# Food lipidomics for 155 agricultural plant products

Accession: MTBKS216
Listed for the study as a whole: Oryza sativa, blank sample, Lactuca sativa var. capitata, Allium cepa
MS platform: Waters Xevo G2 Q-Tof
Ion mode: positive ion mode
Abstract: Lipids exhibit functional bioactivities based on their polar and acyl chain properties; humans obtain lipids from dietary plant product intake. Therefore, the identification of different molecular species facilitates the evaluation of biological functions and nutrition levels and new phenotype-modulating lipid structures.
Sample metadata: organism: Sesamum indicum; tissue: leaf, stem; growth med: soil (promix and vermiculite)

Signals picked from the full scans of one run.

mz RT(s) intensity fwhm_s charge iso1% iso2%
392.289 429 3.0e2 11 - - -
918.752 431 1.5e3 6 1 55 28
895.671 431 9.4e2 5 - - -
893.706 431 9.0e2 10 1 35 -
674.636 431 6.4e2 6 - - -
397.307 431 6.4e2 8 - - -
780.561 431 5.7e2 7 1 38 -
1038.869 431 5.1e2 10 - - -
784.543 431 4.1e2 7 - - -
1418.019 431 3.8e2 11 - - -
765.645 431 3.4e2 9 - - -
690.641 432 1.2e3 4 - - -
902.540 432 7.3e2 4 - - -
1469.030 432 7.1e2 9 - - -
1007.798 432 4.6e2 6 - - -
427.375 432 3.9e2 7 - - -
686.647 432 3.8e2 10 1 66 -
690.501 432 3.7e2 7 - - -
901.550 433 6.5e2 5 - - -
895.522 433 5.9e2 7 - - -
943.728 433 4.9e2 4 - - -
1062.854 434 5.0e2 4 - - -
1010.878 434 4.6e2 1 - - -
183.147 434 4.4e2 5 - - -
1064.863 434 3.4e2 2 - - -
698.665 435 1.2e3 1 - - -
899.729 435 4.4e2 12 - - -
946.768 435 3.3e2 2 - - -
1451.990 435 2.8e2 2 - - -
852.700 435 6.9e2 3 1 38 -
894.543 435 4.7e2 12 - - -
945.746 435 4.6e2 3 - - -
920.766 435 4.6e2 1 - - -
552.434 435 4.2e2 3 - - -
1469.057 435 3.7e2 2 - - -
569.882 435 3.1e2 2 - - -
907.524 435 2.9e2 15 - - -
1055.880 435 2.8e2 2 - - -
751.641 435 7.2e2 2 - - -
1038.890 435 4.4e2 2 - - -
898.715 435 4.2e2 2 - - -
608.590 435 3.9e2 3 - - -
915.545 435 3.0e2 16 - - -
757.553 435 2.9e2 2 - - -
736.684 435 2.9e2 6 - - -
590.559 435 1.2e3 5 - - -
1036.871 435 7.1e2 1 - - -
1470.031 435 5.6e2 9 - - -
565.550 435 5.1e2 13 - - -
716.515 435 5.0e2 10 - - -
872.716 435 4.9e2 5 - - -
605.620 435 4.8e2 2 - - -
149.016 435 4.8e2 3 - - -
1039.878 435 4.4e2 1 - - -
745.996 435 3.3e2 6 - - -
841.699 435 2.8e2 4 - - -
782.568 436 6.7e2 2 1 36 -
1062.866 436 4.8e2 4 - - -
443.368 436 3.2e2 3 - - -
943.662 436 2.9e2 5 - - -
1469.008 436 5.9e2 2 - - -
760.580 436 5.3e2 7 - - -
879.747 436 4.9e2 2 - - -
534.422 436 4.6e2 3 - - -
778.521 436 3.6e2 6 1 67 -
591.572 436 3.4e2 2 - - -
870.681 436 2.8e2 2 - - -
188.957 436 9.7e2 4 - - -
768.669 436 8.2e2 2 - - -
879.725 436 6.2e2 4 - - -
698.656 436 4.7e2 2 - - -
551.420 436 4.6e2 3 - - -
167.036 436 4.2e2 5 - - -
759.594 436 3.3e2 1 - - -
943.755 436 3.2e2 2 - - -
1037.820 436 3.2e2 1 - - -
114.094 436 3.1e2 3 - - -
128.106 436 4.7e2 3 - - -
553.444 436 4.6e2 3 - - -
840.691 436 4.6e2 1 - - -
688.500 436 2.9e2 6 - - -
581.561 437 9.1e2 1 - - -
634.612 437 5.1e2 2 - - -
614.602 437 4.1e2 2 - - -
850.710 437 2.7e2 2 1 64 -
878.726 437 1.5e3 3 - - -
391.280 437 1.2e3 3 1 26 -
606.634 437 5.0e2 2 - - -
622.619 437 4.3e2 7 - - -
129.101 437 3.6e2 9 - - -
125.107 437 3.5e2 7 - - -
538.552 437 3.3e2 2 - - -
183.151 437 3.2e2 1 - - -
981.289 437 1.1e3 2 - - -
982.277 437 8.2e2 2 - - -
581.465 437 8.0e2 2 - - -
575.542 437 5.9e2 3 - - -
862.602 437 4.5e2 2 1 77 -
757.578 437 2.7e2 5 - - -
111.092 438 8.0e2 5 - - -
190.956 438 7.1e2 2 - - -
341.321 438 6.4e2 3 - - -
714.516 438 5.6e2 3 - - -
778.540 438 4.4e2 2 - - -
855.524 438 4.0e2 2 - - -
724.678 438 2.8e2 4 - - -
605.619 438 1.6e3 2 - - -
147.931 438 8.0e2 16 - - -
580.463 438 7.2e2 2 - - -
429.369 438 6.1e2 9 - - -
553.452 438 5.8e2 1 - - -
167.031 438 4.6e2 5 - - -
614.585 438 4.4e2 4 - - -
581.477 438 3.9e2 3 - - -
984.272 438 3.6e2 2 - - -
1081.903 438 3.2e2 2 - - -
891.741 438 3.0e2 2 - - -
895.561 438 2.9e2 4 - - -
758.566 438 1.2e3 5 1 46 -
982.254 438 7.9e2 2 - - -
902.751 438 7.5e2 3 - - -
1469.027 438 6.5e2 3 - - -
914.780 438 5.7e2 3 1 52 -
621.604 438 4.5e2 3 - - -
690.503 438 3.4e2 3 - - -
301.213 438 3.3e2 3 - - -
1443.015 438 3.2e2 2 - - -
902.794 438 1.2e3 2 - - -
756.554 438 7.0e2 3 - - -
886.726 438 4.7e2 1 - - -
902.553 438 4.1e2 3 - - -
190.965 438 2.8e2 1 - - -
981.272 439 1.1e3 3 - - -
534.419 439 6.0e2 4 - - -
429.375 439 6.0e2 2 1 39 -
898.750 439 5.3e2 2 - - -
565.551 439 4.6e2 2 - - -
912.746 439 4.4e2 2 - - -
614.599 439 3.4e2 3 - - -
915.560 439 3.4e2 3 - - -
724.701 439 3.2e2 2 - - -
1038.886 439 1.3e3 4 1 71 -
780.551 439 6.2e2 6 - - -
553.437 439 6.1e2 2 - - -
783.593 439 5.6e2 3 - - -
907.757 439 3.8e2 1 - - -
786.606 439 3.7e2 4 - - -
747.610 439 1.0e3 3 - - -
868.717 439 6.6e2 2 - - -
423.368 439 6.6e2 1 - - -
551.422 439 5.2e2 2 - - -
890.045 439 4.1e2 2 - - -
903.065 439 3.6e2 4 - - -
906.556 439 2.8e2 2 - - -
1003.844 439 5.5e2 4 1 89 -
139.125 439 3.8e2 3 - - -
909.772 439 3.6e2 5 - - -
902.780 440 1.3e3 6 1 70 38
903.047 440 4.9e2 2 - - -
892.552 440 4.7e2 1 - - -
538.563 440 3.9e2 2 - - -
926.764 440 3.5e2 3 - - -
718.527 440 3.3e2 2 - - -
391.285 440 1.1e3 3 - - -
747.581 440 5.7e2 3 - - -
891.557 440 3.9e2 3 - - -
521.513 440 5.4e2 2 - - -
782.563 440 5.4e2 5 - - -
128.106 440 4.5e2 2 - - -
534.411 440 4.1e2 2 - - -
575.544 440 3.6e2 1 - - -
716.516 440 3.3e2 2 - - -
902.042 441 1.2e3 4 2 110 -
1039.903 441 6.6e2 4 - - -
943.745 441 5.2e2 1 - - -
521.533 441 4.2e2 4 - - -
338.342 441 3.6e2 3 - - -
903.017 441 3.4e2 2 - - -
784.597 441 2.9e2 2 - - -
908.722 441 5.1e2 2 - - -
714.516 441 4.0e2 2 - - -
151.123 441 3.6e2 10 - - -
1470.026 441 3.4e2 2 - - -
904.044 441 3.2e2 2 - - -
581.565 441 3.1e2 4 - - -
1079.900 441 3.0e2 5 - - -
1013.840 441 6.1e2 4 1 47 -
756.556 441 5.9e2 2 - - -
605.615 441 5.8e2 1 - - -
1079.925 441 4.2e2 4 - - -
903.564 441 4.1e2 2 - - -
427.372 441 3.5e2 12 - - -
898.719 441 3.4e2 2 - - -
748.609 441 5.6e2 2 - - -
871.674 441 4.0e2 3 - - -
868.757 441 2.8e2 3 - - -
391.281 442 1.3e3 9 - - -
769.876 442 4.2e2 2 - - -
729.679 442 3.5e2 2 - - -
787.602 442 2.7e2 2 - - -
901.539 442 6.9e2 1 - - -
907.748 442 8.5e2 5 1 89 -
1040.902 442 5.3e2 8 - - -
902.801 442 5.2e2 6 - - -
114.092 442 3.4e2 13 - - -
690.495 443 5.7e2 5 - - -
199.171 443 3.4e2 4 - - -
757.545 443 3.1e2 3 - - -
902.770 444 8.3e2 6 - - -
867.713 444 8.0e2 3 - - -
920.311 444 4.7e2 6 - - -
712.486 444 2.9e2 9 - - -
914.773 445 6.9e2 9 - - -
392.284 445 3.3e2 7 - - -
887.559 445 2.8e2 6 - - -
897.697 446 1.3e3 6 - - -
906.751 446 9.9e2 6 - - -
1008.827 446 8.2e2 7 1 58 -
170.132 446 7.6e2 8 - - -
1471.020 446 6.0e2 4 - - -
912.750 446 4.4e2 10 - - -
907.728 446 4.2e2 5 - - -
1038.860 447 1.6e3 7 - - -
962.781 447 1.2e3 4 - - -
756.551 447 1.1e3 19 - - -
149.928 447 8.6e2 10 - - -
913.663 447 6.7e2 4 - - -
780.542 447 6.2e2 6 - - -
948.780 447 5.1e2 6 - - -
577.561 447 4.8e2 5 - - -
522.536 447 3.5e2 3 - - -
413.314 447 3.4e2 4 - - -
1040.858 448 7.0e2 4 - - -
1008.843 448 6.0e2 8 1 79 43
457.379 448 3.4e2 4 - - -
423.364 449 1.1e3 6 - - -
617.621 449 9.5e2 7 - - -
548.547 449 9.2e2 9 - - -
907.762 449 4.6e2 8 - - -
171.150 449 3.7e2 6 - - -
855.721 449 1.0e3 5 - - -
635.635 449 5.4e2 6 - - -
183.151 449 4.1e2 10 - - -
1472.036 449 3.5e2 8 1 50 -
919.751 449 3.2e2 6 - - -
684.628 449 3.2e2 5 - - -
740.673 450 5.6e2 10 - - -
645.345 450 4.7e2 4 - - -
749.634 450 3.6e2 8 - - -
712.477 451 4.0e2 9 - - -
870.684 451 3.7e2 8 - - -
899.552 451 3.5e2 10 - - -
534.423 452 1.6e3 8 - - -
901.533 452 9.6e2 6 2 154 -
190.959 452 7.9e2 7 - - -
903.033 452 7.4e2 7 - - -
921.738 452 7.2e2 7 - - -
784.579 452 7.1e2 7 - - -
397.379 452 4.4e2 7 - - -
922.760 452 4.3e2 7 - - -
910.540 452 4.3e2 6 - - -
485.384 452 3.5e2 2 - - -
842.717 453 1.1e3 5 - - -
920.753 453 9.7e2 3 - - -
190.957 453 7.0e2 15 - - -
894.550 453 3.7e2 14 - - -
834.750 453 3.2e2 10 - - -
908.550 453 9.3e2 6 - - -
539.563 453 8.8e2 4 - - -
149.023 453 7.2e2 20 - - -
919.780 453 6.8e2 5 - - -
543.489 453 5.9e2 4 - - -
552.433 453 4.9e2 12 - - -
752.396 453 4.8e2 3 - - -
766.707 453 3.8e2 5 - - -
129.105 453 2.8e2 7 - - -
538.553 454 1.5e3 9 - - -
908.532 454 9.5e2 8 2 101 -
142.123 454 2.9e2 9 - - -
880.729 455 1.4e3 7 1 63 66
760.575 455 9.1e2 4 1 34 -
391.329 455 6.7e2 10 - - -
926.762 455 3.1e2 18 - - -
748.622 455 2.7e2 7 - - -
890.549 455 1.6e3 9 - - -
147.934 455 1.3e3 4 - - -
551.416 455 7.6e2 7 - - -
881.069 455 5.9e2 3 - - -
714.505 455 5.8e2 9 1 40 -
1064.848 455 5.4e2 3 - - -
1080.918 455 4.4e2 3 - - -
338.345 455 4.1e2 8 - - -
786.596 455 3.9e2 8 - - -
755.691 455 2.7e2 10 - - -
444.374 456 1.3e3 15 - - -
843.695 456 9.8e2 9 - - -
701.629 456 6.2e2 6 - - -
688.479 456 6.2e2 4 - - -
879.560 456 5.9e2 6 1 84 -
540.449 456 4.9e2 6 - - -
563.536 456 4.6e2 4 - - -
593.477 456 4.2e2 5 - - -
413.322 456 3.8e2 10 - - -
687.627 456 2.9e2 7 - - -
890.037 456 2.7e2 3 - - -
701.643 456 9.7e2 3 - - -
522.529 456 7.7e2 17 - - -
128.108 456 4.5e2 5 - - -
269.234 456 4.4e2 9 - - -
149.932 457 1.2e3 10 - - -
203.179 457 1.1e3 8 - - -
190.959 457 6.9e2 11 - - -
702.632 457 5.7e2 6 - - -
850.728 457 5.5e2 5 - - -
766.674 457 5.3e2 8 - - -
1544.212 457 5.2e2 7 - - -
892.556 457 4.9e2 8 - - -
1064.887 457 4.8e2 4 1 77 -
598.435 457 3.2e2 4 - - -
596.445 457 3.2e2 5 - - -
1182.787 457 1.3e3 5 1 18 -
445.377 457 1.2e3 8 - - -
391.285 457 1.2e3 17 - - -
850.706 457 1.2e3 5 - - -
177.164 457 1.1e3 6 - - -
758.561 457 1.0e3 15 - - -
891.531 457 1.0e3 7 - - -
1179.784 457 8.5e2 5 1 109 -
760.709 457 7.5e2 6 - - -
784.593 457 4.2e2 4 - - -
552.566 457 3.9e2 13 - - -
783.556 457 3.8e2 5 - - -
766.629 457 3.1e2 10 - - -
759.689 458 1.4e3 6 - - -
445.382 458 8.0e2 15 - - -
754.690 458 7.7e2 8 - - -
413.311 458 5.8e2 5 - - -
551.435 458 5.7e2 13 - - -
643.435 458 4.2e2 5 - - -
580.421 458 4.1e2 8 - - -
793.709 458 3.1e2 9 - - -
183.146 458 3.1e2 6 - - -
595.432 458 2.7e2 6 - - -
757.574 460 4.0e2 5 - - -
748.606 460 3.9e2 9 - - -
764.630 460 1.1e3 9 1 61 -
1056.292 460 7.9e2 6 - - -
747.588 460 6.5e2 6 - - -
457.385 460 5.4e2 6 - - -
726.700 460 4.7e2 9 - - -
912.755 460 4.0e2 8 - - -
1543.163 460 3.3e2 10 - - -
535.548 460 3.2e2 6 - - -
984.828 462 7.6e2 8 - - -
910.522 462 3.7e2 11 - - -
964.786 463 9.5e2 7 - - -
900.711 463 8.2e2 7 - - -
149.021 463 8.1e2 3 - - -
909.048 463 7.3e2 4 - - -
925.788 463 5.5e2 11 - - -
1544.185 463 5.4e2 9 1 58 -
942.801 463 4.6e2 13 - - -
910.034 463 3.8e2 9 - - -
633.655 464 1.4e3 8 - - -
898.534 464 4.9e2 8 - - -
893.519 464 4.4e2 16 - - -
1024.848 464 4.4e2 6 - - -
780.725 464 4.4e2 8 - - -
171.148 464 3.8e2 15 - - -
947.774 464 3.8e2 6 - - -
897.744 465 1.1e3 8 - - -
930.803 465 1.1e3 11 - - -
1010.839 465 8.1e2 14 - - -
950.783 465 7.0e2 10 - - -
857.747 465 6.9e2 8 - - -
914.551 465 3.0e2 5 - - -
916.051 465 2.7e2 9 - - -
930.819 466 9.7e2 14 - - -
1052.860 466 5.3e2 13 - - -
139.121 466 3.2e2 13 - - -
392.286 466 3.2e2 11 - - -
885.670 467 1.3e3 11 1 63 -
951.756 467 1.0e3 6 - - -
706.643 469 1.3e3 10 - - -
879.560 469 1.0e3 9 2 123 -
183.151 469 4.0e2 24 - - -
706.658 470 1.3e3 9 - - -
177.165 470 9.5e2 7 - - -
896.068 470 7.9e2 5 - - -
191.178 470 6.5e2 8 - - -
895.549 470 5.4e2 9 - - -
205.197 470 4.8e2 8 - - -
756.558 470 4.6e2 14 - - -
714.488 470 4.2e2 18 - - -
552.575 470 3.4e2 10 - - -
129.102 470 2.9e2 26 - - -
780.686 472 6.5e2 13 - - -
890.039 472 6.3e2 10 - - -
273.260 472 5.9e2 5 - - -
891.057 472 5.6e2 7 - - -
